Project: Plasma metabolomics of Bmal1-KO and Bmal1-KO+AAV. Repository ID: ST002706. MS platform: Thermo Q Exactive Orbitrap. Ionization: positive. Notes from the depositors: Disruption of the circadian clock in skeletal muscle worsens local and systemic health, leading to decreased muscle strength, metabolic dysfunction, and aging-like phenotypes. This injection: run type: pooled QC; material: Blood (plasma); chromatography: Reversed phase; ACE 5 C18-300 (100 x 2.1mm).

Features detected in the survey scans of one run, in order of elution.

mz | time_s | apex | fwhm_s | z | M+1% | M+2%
108.068 | 1021 | 8.2e4 | 1 | - | - | -
137.090 | 1021 | 4.7e4 | 2 | - | - | -
109.064 | 1022 | 8.4e4 | 2 | - | - | -
71.061 | 1022 | 7.1e4 | 2 | - | - | -
138.090 | 1022 | 5.9e4 | 2 | - | - | -
157.079 | 1022 | 4.3e4 | 2 | - | - | -
127.050 | 1022 | 1.6e5 | 2 | - | - | -
152.045 | 1022 | 6.7e4 | 2 | - | - | -
243.134 | 1022 | 5.2e4 | 3 | - | - | -
166.061 | 1022 | 4.4e4 | 3 | - | - | -
73.040 | 1022 | 4.3e4 | 2 | - | - | -
164.094 | 1022 | 2.3e4 | 2 | - | - | -
182.079 | 1022 | 2.2e4 | 1 | - | - | -
111.055 | 1022 | 6.0e4 | 3 | - | - | -
101.035 | 1022 | 4.3e4 | 2 | - | - | -
169.084 | 1022 | 1.2e5 | 4 | - | - | -
79.029 | 1022 | 5.0e4 | 1 | - | - | -
111.067 | 1022 | 4.6e4 | 2 | - | - | -
220.118 | 1022 | 1.9e5 | 3 | - | - | -
94.053 | 1022 | 1.8e5 | 2 | - | - | -
119.085 | 1022 | 5.3e4 | 2 | - | - | -
131.045 | 1022 | 2.1e4 | 2 | - | - | -
137.082 | 1023 | 2.3e5 | 3 | - | - | -
97.040 | 1023 | 1.0e5 | 3 | - | - | -
180.089 | 1023 | 5.0e4 | 3 | - | - | -
196.119 | 1023 | 3.4e4 | 1 | - | - | -
218.110 | 1023 | 3.2e4 | 1 | - | - | -
150.102 | 1023 | 3.5e4 | 2 | - | - | -
113.035 | 1023 | 4.9e4 | 1 | - | - | -
162.085 | 1023 | 3.1e4 | 4 | - | - | -
153.077 | 1024 | 4.9e4 | 2 | - | - | -
98.071 | 1024 | 2.1e5 | 1 | - | - | -
89.060 | 1029 | 8.3e4 | 4 | - | - | -
79.055 | 1029 | 3.0e4 | 4 | - | - | -
84.064 | 1029 | 2.5e4 | 2 | - | - | -
84.056 | 1030 | 5.0e4 | 1 | - | - | -
87.081 | 1033 | 5.9e4 | 8 | - | - | -
81.045 | 1035 | 2.1e5 | 1 | - | - | -
179.092 | 1035 | 1.3e5 | 1 | - | - | -
72.069 | 1035 | 4.8e4 | 1 | - | - | -
125.071 | 1035 | 4.3e4 | 1 | - | - | -
98.048 | 1035 | 4.1e4 | 1 | - | - | -
120.056 | 1035 | 3.7e4 | 1 | - | - | -
161.082 | 1035 | 3.6e4 | 2 | - | - | -
126.066 | 1035 | 3.5e4 | 1 | - | - | -
149.082 | 1035 | 2.7e4 | 1 | - | - | -
84.045 | 1035 | 2.2e4 | 1 | - | - | -
197.103 | 1035 | 2.1e4 | 1 | - | - | -
81.070 | 1036 | 8.2e4 | 8 | - | - | -
71.086 | 1036 | 3.5e4 | 13 | - | - | -
74.097 | 1038 | 2.5e4 | 3 | - | - | -
103.050 | 1038 | 2.4e4 | 3 | - | - | -
81.045 | 1039 | 2.0e5 | 1 | - | - | -
179.092 | 1039 | 1.6e5 | 1 | 1 | 10 | -
81.070 | 1039 | 1.1e5 | 7 | - | - | -
87.081 | 1039 | 9.8e4 | 9 | - | - | -
120.056 | 1039 | 6.2e4 | 1 | - | - | -
161.082 | 1039 | 5.1e4 | 1 | - | - | -
98.048 | 1039 | 4.7e4 | 1 | - | - | -
72.069 | 1039 | 4.7e4 | 1 | - | - | -
125.071 | 1039 | 4.1e4 | 1 | - | - | -
126.066 | 1039 | 3.9e4 | 2 | - | - | -
115.050 | 1039 | 3.3e4 | 1 | - | - | -
149.082 | 1039 | 3.2e4 | 2 | - | - | -
84.045 | 1039 | 2.2e4 | 1 | - | - | -
79.055 | 1040 | 6.3e4 | 16 | - | - | -
81.045 | 1046 | 5.0e4 | 4 | - | - | -
81.070 | 1046 | 1.1e5 | 5 | - | - | -
124.087 | 1048 | 2.2e5 | 2 | 1 | 8 | -
100.063 | 1048 | 1.8e5 | 1 | - | - | -
81.045 | 1048 | 1.5e5 | 2 | - | - | -
179.092 | 1048 | 1.5e5 | 1 | - | - | -
120.056 | 1048 | 5.0e4 | 1 | - | - | -
161.082 | 1048 | 3.6e4 | 1 | - | - | -
72.069 | 1048 | 2.7e4 | 1 | - | - | -
98.048 | 1048 | 2.6e4 | 1 | - | - | -
149.082 | 1048 | 2.4e4 | 1 | - | - | -
125.071 | 1048 | 2.1e4 | 1 | - | - | -
